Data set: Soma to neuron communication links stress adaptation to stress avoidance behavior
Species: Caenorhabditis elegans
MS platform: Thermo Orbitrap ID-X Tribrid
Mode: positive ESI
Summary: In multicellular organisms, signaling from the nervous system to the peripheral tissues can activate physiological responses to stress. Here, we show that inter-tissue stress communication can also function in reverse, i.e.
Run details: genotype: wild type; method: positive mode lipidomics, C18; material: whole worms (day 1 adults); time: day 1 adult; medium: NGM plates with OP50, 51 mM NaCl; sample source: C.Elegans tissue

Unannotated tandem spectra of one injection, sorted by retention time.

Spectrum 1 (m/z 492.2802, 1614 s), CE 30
99.0440 822
123.0812 999
169.0866 954
270.0273 930
284.1572 819
303.9845 841
411.2828 873

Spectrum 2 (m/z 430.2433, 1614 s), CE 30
50.0006 270
63.9122 285
88.1122 999
101.0976 308
120.9944 308

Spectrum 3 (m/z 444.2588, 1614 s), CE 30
51.6101 341
52.6455 337
88.1119 999
179.3451 356
338.2370 445

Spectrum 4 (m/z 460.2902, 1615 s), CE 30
59.0602 919
63.0485 994
84.9140 807
88.1119 999
160.0576 737

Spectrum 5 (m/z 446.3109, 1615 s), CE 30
59.0603 306
88.1120 999
97.0657 272
123.0804 288
143.0345 260
231.8202 256
324.8640 275

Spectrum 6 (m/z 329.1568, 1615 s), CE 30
53.7989 877
69.4775 886
71.5690 809
73.4088 855
126.2055 837
185.2320 851
187.8622 857
197.0815 999
222.6736 869

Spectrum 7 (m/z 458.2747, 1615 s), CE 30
88.1121 999
120.9617 750
404.7517 807
440.2787 724

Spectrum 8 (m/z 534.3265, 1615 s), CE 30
120.4072 980
159.5967 923
240.5932 928
298.1866 881
427.8106 999

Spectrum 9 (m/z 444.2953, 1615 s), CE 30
81.8209 359
88.1121 999
106.7233 311
234.9146 335

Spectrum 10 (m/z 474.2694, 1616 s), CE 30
59.0605 723
88.1119 999
99.9843 550
123.0409 708
215.1514 639

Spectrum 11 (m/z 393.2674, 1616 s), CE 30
71.0756 912
84.0686 903
88.1117 999
142.0629 945
154.1674 872

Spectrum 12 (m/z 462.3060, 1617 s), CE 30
57.0193 535
59.0601 509
88.1118 999
99.0438 558
115.0753 634
281.8434 457

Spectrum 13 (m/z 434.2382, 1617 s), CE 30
59.0603 679
88.1117 999
97.0651 667
99.0446 615
109.0653 576
169.0846 623
239.8427 549
259.2445 639

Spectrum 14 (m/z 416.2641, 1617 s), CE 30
88.1122 999
97.0651 401
102.1272 402
313.9917 452
372.3877 361

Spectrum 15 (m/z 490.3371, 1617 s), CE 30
59.0602 945
71.6146 416
73.3924 454
74.6826 512
79.7225 483
85.0860 537
88.1121 999

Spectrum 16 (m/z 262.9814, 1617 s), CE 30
104.9920 999
132.1394 200
169.0873 193
189.8320 166

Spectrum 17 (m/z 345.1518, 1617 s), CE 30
53.0393 699
104.9921 999
105.8779 850
268.7220 855

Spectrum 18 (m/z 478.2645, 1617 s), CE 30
88.1122 999
97.0642 799
99.0443 704
113.0601 619
389.3325 570

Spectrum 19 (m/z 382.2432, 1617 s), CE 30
73.2635 845
83.4089 979
86.1034 842
126.8222 999
184.4271 804

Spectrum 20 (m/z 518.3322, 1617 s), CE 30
59.0603 650
70.0188 504
78.9364 544
88.1118 999
169.0864 584
184.8398 502
485.7759 541

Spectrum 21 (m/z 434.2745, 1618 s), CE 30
59.0600 636
74.0961 394
88.1119 999
212.7511 348

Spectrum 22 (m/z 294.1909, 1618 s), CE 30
66.1871 959
99.0177 989
133.7040 913
177.8040 833
185.5893 999
185.8029 891

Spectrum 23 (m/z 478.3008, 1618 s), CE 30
59.0604 719
88.1120 999
95.0780 551
99.0440 811
109.0654 547
408.3373 574
438.1989 523

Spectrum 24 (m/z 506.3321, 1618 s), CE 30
55.0334 270
59.0605 350
88.1119 999
113.0593 282
115.0749 324
123.0810 652
202.2070 323
420.9218 280

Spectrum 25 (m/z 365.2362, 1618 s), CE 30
59.0604 999
79.1342 722
88.0331 591
94.5810 590
98.4675 558
161.6764 654
260.9471 627

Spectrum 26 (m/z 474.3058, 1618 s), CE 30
59.0605 365
88.1121 999
274.9524 313
362.8038 321

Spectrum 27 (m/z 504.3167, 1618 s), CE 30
59.0601 399
69.2936 367
88.1122 999
88.5767 429
90.2011 376
90.2082 388
116.4415 448
138.1947 482
167.1934 385

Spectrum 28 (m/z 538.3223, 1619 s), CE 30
109.8101 999
132.1729 824
138.6220 743
210.4910 882
222.3214 843
256.1634 859
259.9757 893
280.4579 747

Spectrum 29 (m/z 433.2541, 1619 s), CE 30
59.0603 999
59.5871 208
77.1784 207
88.1113 225
134.2274 207
204.3603 200
287.2530 200
345.6136 219

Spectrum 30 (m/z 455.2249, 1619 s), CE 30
59.0603 999
66.0226 615
94.9308 591
147.9039 624

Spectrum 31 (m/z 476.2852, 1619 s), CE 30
59.0603 999
125.5427 592
202.5808 549
250.1718 551

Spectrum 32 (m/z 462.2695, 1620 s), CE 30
59.0604 608
88.1120 999
97.0645 625
102.1279 840
245.7877 485

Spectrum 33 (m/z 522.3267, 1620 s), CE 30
58.9560 501
88.1120 999
89.4064 467
113.8135 490
135.6344 466
153.6151 490

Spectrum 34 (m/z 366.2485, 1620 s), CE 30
54.0854 911
109.7500 999
111.7984 999
120.0095 940

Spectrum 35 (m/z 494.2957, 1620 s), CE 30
115.0750 999
144.1442 869
158.8389 900
169.0855 892
276.6915 978

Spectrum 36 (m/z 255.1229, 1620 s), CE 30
92.9281 823
99.0806 999
123.0803 859
161.1302 803
167.1066 886

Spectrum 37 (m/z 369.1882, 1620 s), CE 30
50.0965 689
51.7487 685
71.1735 584
123.0798 999
146.3878 741
209.0786 997
252.9784 634
315.6491 664

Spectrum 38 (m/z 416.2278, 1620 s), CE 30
88.1117 999
144.8648 454
283.8984 404
369.8994 406

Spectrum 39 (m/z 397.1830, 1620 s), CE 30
82.0845 999
144.8554 822
242.0058 899
388.1683 924

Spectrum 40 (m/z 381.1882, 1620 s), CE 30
59.0376 812
88.9977 734
205.0896 914
381.1904 999

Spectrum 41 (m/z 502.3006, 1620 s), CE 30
54.5360 600
58.5682 655
88.1120 999
99.1266 671

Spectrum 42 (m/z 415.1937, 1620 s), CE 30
59.0602 999
64.4474 785
76.1832 934
90.2854 878
95.5660 908
372.5938 949

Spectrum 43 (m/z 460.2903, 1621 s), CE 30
88.1118 999
108.9996 751
119.0854 752
160.8251 589
165.9452 661
378.2111 694
431.1833 629

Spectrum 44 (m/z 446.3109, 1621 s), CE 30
59.0596 212
88.1116 999
105.9717 249
110.9239 200
123.0791 269
139.0784 211
217.0550 228
402.2747 217

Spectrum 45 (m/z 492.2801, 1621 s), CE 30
85.8986 428
88.1123 999
377.5840 439

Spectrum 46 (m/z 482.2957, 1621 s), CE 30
58.7767 708
59.2888 839
71.2552 843
89.3303 685
96.4338 738
102.5888 706
105.9957 999
112.5359 715
120.2611 681
120.3676 744
140.3866 711
387.7553 691
407.7708 798

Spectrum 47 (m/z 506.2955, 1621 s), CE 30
75.8945 350
81.0410 386
88.1120 999
95.0124 438
97.0649 431
123.0807 440
163.0470 347

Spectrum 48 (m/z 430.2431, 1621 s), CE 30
66.9947 301
88.1120 999
136.0887 323
169.0834 351

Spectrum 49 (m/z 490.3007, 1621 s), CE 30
59.0602 350
88.1120 999
91.1187 342
97.0639 355
125.8909 304
134.9052 306
189.9391 377
340.9695 342
354.0657 315
401.2906 325
485.1452 322

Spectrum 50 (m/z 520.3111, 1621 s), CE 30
56.2075 340
59.5591 339
88.1120 999
125.6542 368
152.8000 377
272.3748 367
272.8448 384
334.9279 383

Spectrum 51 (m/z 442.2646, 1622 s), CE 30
58.5809 854
71.3027 999
86.8193 877
102.8624 844
134.1751 945
269.9856 917

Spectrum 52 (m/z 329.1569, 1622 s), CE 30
97.3513 873
125.7064 944
197.0774 999
304.3073 932

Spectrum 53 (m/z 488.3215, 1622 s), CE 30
55.2474 340
67.2231 470
88.1120 999
89.2243 333
295.7382 359
338.0641 360

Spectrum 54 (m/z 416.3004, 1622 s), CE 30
52.0892 461
59.0604 635
88.1122 999
125.8860 440

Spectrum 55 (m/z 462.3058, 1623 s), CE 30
59.0604 576
88.1121 866
97.0646 879
99.0433 561
102.1279 999
123.0802 554
365.3682 572

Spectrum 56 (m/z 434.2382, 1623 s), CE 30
59.0601 714
73.0530 619
74.0963 999
99.0436 886
192.9464 607
203.1852 646
235.8074 601
253.9566 589
402.3350 669

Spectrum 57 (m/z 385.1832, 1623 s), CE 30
88.1120 999
97.0649 753
101.0606 647
123.0420 791
137.0576 825
203.1490 890

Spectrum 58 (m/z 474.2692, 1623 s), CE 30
88.1117 999
88.9534 554
273.8120 525
436.0383 499

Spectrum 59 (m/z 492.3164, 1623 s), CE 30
57.4951 999
103.9507 918
118.4220 919
119.8549 943
150.3921 921

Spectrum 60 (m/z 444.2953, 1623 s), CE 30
50.5053 559
50.7048 615
88.1119 999
102.1280 845
269.1468 551

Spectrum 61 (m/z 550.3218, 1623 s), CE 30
68.7156 797
88.1117 745
97.0643 979
236.0955 999
452.6311 759

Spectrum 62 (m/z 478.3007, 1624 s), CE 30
59.0602 834
88.1123 999
97.0644 852
99.0441 750
99.1267 653
101.0596 681
113.0595 930
115.0746 668

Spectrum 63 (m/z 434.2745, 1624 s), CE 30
59.0606 545
74.0962 628
88.1121 999
97.0650 570
99.0438 478
123.0805 591
125.0947 487

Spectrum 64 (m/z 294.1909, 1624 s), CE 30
65.2407 946
133.3542 991
145.9307 999
204.5431 913
212.2182 878
223.5881 988

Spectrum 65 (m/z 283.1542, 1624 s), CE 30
104.9918 999
123.0809 748
211.2557 697
275.7383 690
279.2486 639

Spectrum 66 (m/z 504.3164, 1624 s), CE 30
59.0604 861
87.9906 701
88.1121 999
97.0647 807
123.0804 899
338.9705 874

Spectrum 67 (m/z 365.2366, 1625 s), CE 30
59.0604 998
90.9016 916
96.8657 999
101.8656 805
251.0010 807
260.0398 804

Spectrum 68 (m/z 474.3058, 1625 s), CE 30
56.4752 808
58.6467 999
80.6357 885
83.6951 786
84.6519 842
149.5251 696
169.0844 786
283.6762 686
339.2901 928

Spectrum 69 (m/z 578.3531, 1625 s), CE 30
254.1659 883
264.9040 848
273.1823 977
456.7626 999
474.6588 830

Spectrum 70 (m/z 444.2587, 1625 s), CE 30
52.9055 529
59.0601 510
82.9971 539
88.1119 999
275.9897 581

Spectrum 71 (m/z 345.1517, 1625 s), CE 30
59.3730 472
63.0031 449
88.1122 999
109.4085 450
146.8876 421

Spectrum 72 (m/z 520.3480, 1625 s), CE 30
76.7238 542
85.2739 493
85.7665 522
88.1121 999
123.0802 523
190.4712 542
217.5835 573
339.6823 490

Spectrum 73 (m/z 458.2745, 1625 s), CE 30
50.2996 960
54.0758 857
61.8797 905
90.3174 832
95.1023 850
115.1591 787
228.2933 882
267.1604 999

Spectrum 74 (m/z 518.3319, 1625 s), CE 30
88.1121 999
188.1758 541
343.7378 553
373.1549 578
407.0617 586
499.3691 619
